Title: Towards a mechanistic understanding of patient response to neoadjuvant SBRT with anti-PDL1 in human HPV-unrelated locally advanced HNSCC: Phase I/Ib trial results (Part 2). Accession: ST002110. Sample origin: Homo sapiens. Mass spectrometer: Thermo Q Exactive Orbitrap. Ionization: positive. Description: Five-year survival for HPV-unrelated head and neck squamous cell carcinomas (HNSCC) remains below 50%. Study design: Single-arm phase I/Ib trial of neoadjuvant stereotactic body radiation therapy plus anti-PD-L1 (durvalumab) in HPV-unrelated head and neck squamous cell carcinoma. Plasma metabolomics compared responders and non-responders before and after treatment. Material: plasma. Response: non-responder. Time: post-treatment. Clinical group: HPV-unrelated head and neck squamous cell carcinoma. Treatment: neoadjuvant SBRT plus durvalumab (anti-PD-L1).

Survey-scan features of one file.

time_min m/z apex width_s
1.91 230.247 6.1e5 2
1.91 378.212 3.1e7 2
1.91 361.185 2.8e7 2
1.91 215.128 1.4e7 2
1.91 383.167 1.2e7 2
1.91 343.175 5.2e6 2
1.91 406.243 1.1e6 2
1.91 417.105 6.1e5 2
1.91 418.102 6.0e5 2
1.91 743.345 5.8e5 1
1.93 97.076 1.0e6 9
1.93 356.279 5.0e5 2
1.94 230.247 7.7e5 2
1.95 144.982 2.0e8 5
1.95 103.955 7.1e6 4
1.95 522.354 6.5e6 2
1.95 758.569 2.8e6 7
1.95 169.086 2.2e6 2
1.95 703.574 1.9e6 7
1.95 358.295 1.7e6 1
1.95 145.979 1.2e6 5
1.95 760.583 1.2e6 5
1.95 786.599 1.1e6 6
1.95 784.584 1.1e6 5
1.95 84.057 6.6e5 2
1.95 239.117 6.5e5 1
1.95 810.600 6.3e5 7
1.95 147.977 5.4e5 5
1.95 436.253 8.9e6 2
1.95 401.216 5.1e6 2
1.95 441.209 4.4e6 2
1.95 464.285 1.1e6 2
1.95 269.258 5.5e5 2
1.96 419.227 2.3e6 2
1.97 223.096 3.7e6 2
1.97 181.086 3.3e6 2
1.99 564.300 1.4e6 1
1.99 569.256 7.2e5 1
1.99 304.299 5.1e5 1
2.01 464.285 5.0e5 2
2.04 592.331 6.4e5 2
3.22 101.071 5.5e5 19
3.73 144.982 9.9e6 4
3.73 105.042 1.2e6 5
3.73 80.948 4.7e5 4
3.78 151.035 4.7e5 4
3.81 181.014 1.3e7 6
3.81 207.017 8.0e6 5
3.81 109.522 7.9e6 3
3.81 102.034 7.7e6 3
3.81 205.017 6.8e6 3
3.81 115.015 6.1e6 3
3.81 190.979 6.1e6 4
3.81 223.988 6.0e6 5
3.81 102.509 4.8e6 3
3.81 116.015 4.4e6 3
3.81 93.504 3.4e6 3
3.81 226.012 3.3e6 4
3.81 130.522 3.2e6 3
3.81 209.013 3.0e6 5
3.81 94.045 2.8e6 3
3.81 213.011 2.8e6 4
3.81 103.507 2.8e6 3
3.81 171.985 2.8e6 3
3.81 153.993 2.6e6 18
3.81 496.339 2.3e6 4
3.81 194.975 2.3e6 4
3.81 94.502 2.2e6 3
3.81 104.507 2.2e6 3
3.81 182.947 2.0e6 4
3.81 758.569 1.9e6 3
3.81 139.018 1.9e6 4
3.81 149.988 1.6e6 4
3.81 95.502 1.5e6 2
3.81 136.062 1.3e6 3
3.81 181.988 1.3e6 5
3.81 122.547 1.3e6 3
3.81 167.013 1.2e6 7
3.81 140.951 1.2e6 5
3.81 221.977 1.1e6 4
3.81 98.013 1.1e6 5
3.81 124.956 1.1e6 6
3.81 217.007 1.0e6 3
3.81 164.981 1.0e6 4
3.81 223.974 9.9e5 4
3.81 703.574 9.9e5 4
3.81 81.520 9.5e5 3
3.81 89.008 9.5e5 3
3.81 175.980 9.1e5 3
3.81 165.991 8.5e5 4
3.81 119.014 8.4e5 4
3.81 140.995 8.2e5 11
3.81 123.040 8.2e5 7
3.81 786.600 8.2e5 4
3.81 524.370 7.9e5 4
3.81 520.339 7.8e5 4
3.81 90.526 7.8e5 4
3.81 810.600 7.0e5 3
3.81 399.763 6.7e5 3
3.81 102.535 6.2e5 3
3.81 237.019 6.2e5 4
3.81 149.953 5.9e5 3
3.81 182.022 5.8e5 7
3.81 401.263 5.7e5 3
3.81 225.972 5.6e5 4
3.81 101.071 5.4e5 11
3.81 784.584 5.2e5 3
3.81 195.020 5.1e5 17
3.81 522.355 4.7e5 3
3.81 111.020 9.4e7 8
3.81 111.519 8.9e7 8
3.81 112.018 3.8e7 7
3.81 139.988 3.5e7 6
3.81 131.533 2.6e7 4
3.81 84.081 1.3e7 13
3.81 132.531 1.0e7 4
3.81 184.985 9.4e6 6
3.81 208.015 7.9e6 5
3.81 112.020 6.5e6 7
3.81 90.507 6.2e6 7
3.81 84.064 5.6e6 14
3.81 113.016 5.3e6 6
3.81 186.981 3.6e6 6
3.81 163.990 2.7e6 4
3.81 112.519 2.6e6 7
3.81 132.035 2.6e6 3
3.81 195.993 2.6e6 18
3.81 91.504 2.3e6 2
3.81 180.950 2.2e6 4
3.81 217.979 2.1e6 8
3.81 162.984 1.7e6 5
3.81 143.981 1.6e6 6
3.81 133.530 1.5e6 3
3.81 116.524 1.3e6 4
3.81 108.023 1.3e6 4
3.81 166.988 1.3e6 5
3.81 178.991 1.2e6 17
3.81 114.519 1.0e6 2
3.81 150.996 1.0e6 21
3.81 112.518 9.5e5 6
3.81 108.067 8.0e5 6
3.81 133.033 8.0e5 3
3.81 97.076 7.5e5 11
3.81 115.516 7.3e5 2
3.81 165.983 7.2e5 17
3.81 400.763 6.7e5 3
3.81 406.747 6.3e5 3
3.81 296.146 6.2e5 4
3.81 166.980 5.6e5 4
3.81 117.028 5.2e5 2
3.83 346.009 5.2e5 8
3.83 209.018 5.0e5 4
3.84 172.975 1.1e6 8
3.84 183.020 1.1e6 10
3.84 182.012 1.1e6 6
3.84 98.961 8.4e5 4
3.84 219.976 7.0e5 8
3.84 160.984 6.8e5 17
3.84 83.060 1.1e8 16
3.84 157.988 1.9e7 13
3.84 140.986 1.4e7 9
3.84 185.983 1.3e7 11
3.84 156.991 1.3e7 17
3.84 199.015 1.1e7 10
3.84 216.981 6.8e6 8
3.84 215.983 3.3e6 6
3.84 174.957 2.4e6 8
3.84 198.017 2.0e6 12
3.84 227.009 1.9e6 10
3.84 141.993 1.4e6 13
3.84 176.953 1.1e6 10
3.84 132.032 8.1e5 4
3.84 68.993 6.8e5 5
3.84 185.007 5.5e5 8
3.85 100.011 1.3e7 13
3.85 91.006 7.4e6 8
3.85 175.954 3.0e6 8
3.85 218.978 2.0e6 8
3.85 200.012 9.6e5 14
3.85 177.951 8.8e5 10
3.85 85.084 6.7e5 12
3.85 133.033 5.0e5 4
3.85 70.492 4.8e5 2
3.85 84.057 7.9e5 10
3.87 158.986 5.2e6 17
3.87 157.994 5.4e5 16
3.88 116.962 1.3e6 7
3.88 100.513 7.8e5 9
3.88 88.509 7.2e5 6
3.88 285.908 6.0e5 8
3.90 68.993 9.2e5 3
3.90 201.975 6.1e5 9
3.92 282.910 3.1e6 6
3.92 199.975 7.7e5 5
3.92 110.521 1.2e7 4
3.92 111.521 3.8e6 10
3.92 90.008 1.4e6 4
3.92 97.969 1.0e6 3
3.92 77.999 8.8e5 3
3.92 214.986 5.4e5 7
3.94 98.961 5.1e5 2
3.95 110.020 1.9e8 11
3.95 154.990 1.3e8 10
3.95 182.985 4.9e7 10
3.95 89.507 2.8e7 11
3.95 113.963 2.2e7 10
3.95 196.017 1.9e7 9
3.95 172.956 1.8e7 11
3.95 110.521 1.5e7 7
3.95 213.983 1.3e7 9
3.95 138.995 1.1e7 8
3.95 152.995 8.6e6 10
3.95 144.982 6.5e6 21
3.95 141.959 5.7e6 11
3.95 137.987 5.7e6 16
3.95 224.011 5.0e6 9
3.95 215.979 3.1e6 9
3.95 180.990 2.7e6 10
3.95 169.977 2.4e6 20
3.95 180.022 2.1e6 7
3.95 328.915 1.9e6 7
3.95 90.008 1.5e6 2
3.95 68.993 1.5e6 3
3.95 97.969 1.5e6 3
3.95 111.968 1.2e6 10
3.95 91.504 1.2e6 2
3.95 194.021 1.1e6 9
3.95 170.961 1.1e6 9
3.95 318.886 1.1e6 6
3.95 331.913 9.3e5 7
3.95 131.929 8.9e5 10
3.95 211.987 7.8e5 10
3.95 155.987 6.9e5 10
3.95 179.014 6.8e5 12
3.95 117.028 6.7e5 8
3.95 137.000 6.2e5 8
3.95 157.006 4.9e5 8
3.95 109.022 1.2e7 11
3.95 99.014 2.5e6 11
3.95 155.991 2.1e6 10
3.95 200.995 6.5e5 10
3.95 321.884 4.7e5 11
3.96 90.507 2.8e6 3
3.96 109.524 8.5e5 10
3.96 84.057 5.6e5 3
3.97 98.512 3.9e7 12
3.97 97.514 2.5e6 11
3.97 90.008 1.6e6 6
3.97 88.509 1.5e6 5
3.97 68.993 1.5e6 1
3.97 77.999 1.2e6 8
3.97 130.533 4.7e6 3
3.99 112.967 6.6e5 12
4.00 99.012 6.6e5 10
4.00 99.010 4.9e5 9
4.00 128.951 4.5e6 20
4.00 88.509 1.3e6 4
4.00 287.888 6.5e5 9
4.01 167.998 5.0e6 20
4.01 171.959 4.9e5 17
4.01 304.891 4.7e5 6
4.01 146.980 2.7e6 21
4.01 126.972 1.3e6 21
4.01 171.034 5.3e5 24
4.02 91.506 5.5e5 1
4.03 111.984 1.8e6 21
4.03 201.008 8.9e5 18
4.03 166.991 7.5e5 14
4.03 168.998 5.1e5 21
4.04 242.034 8.2e5 21
4.04 90.507 1.7e6 8
4.05 68.993 6.6e5 2
4.06 252.070 5.1e5 13
4.10 186.956 1.7e6 19
4.10 227.982 1.4e6 16
4.12 199.988 5.4e6 15
4.12 158.961 3.9e6 23
4.12 143.040 1.7e6 27
4.12 190.993 1.5e6 16
4.13 171.993 2.3e6 18
4.13 162.998 1.9e6 16
4.13 242.982 9.5e5 28
4.15 89.507 4.3e6 4
4.33 110.522 4.9e5 4
4.35 139.982 3.0e6 20
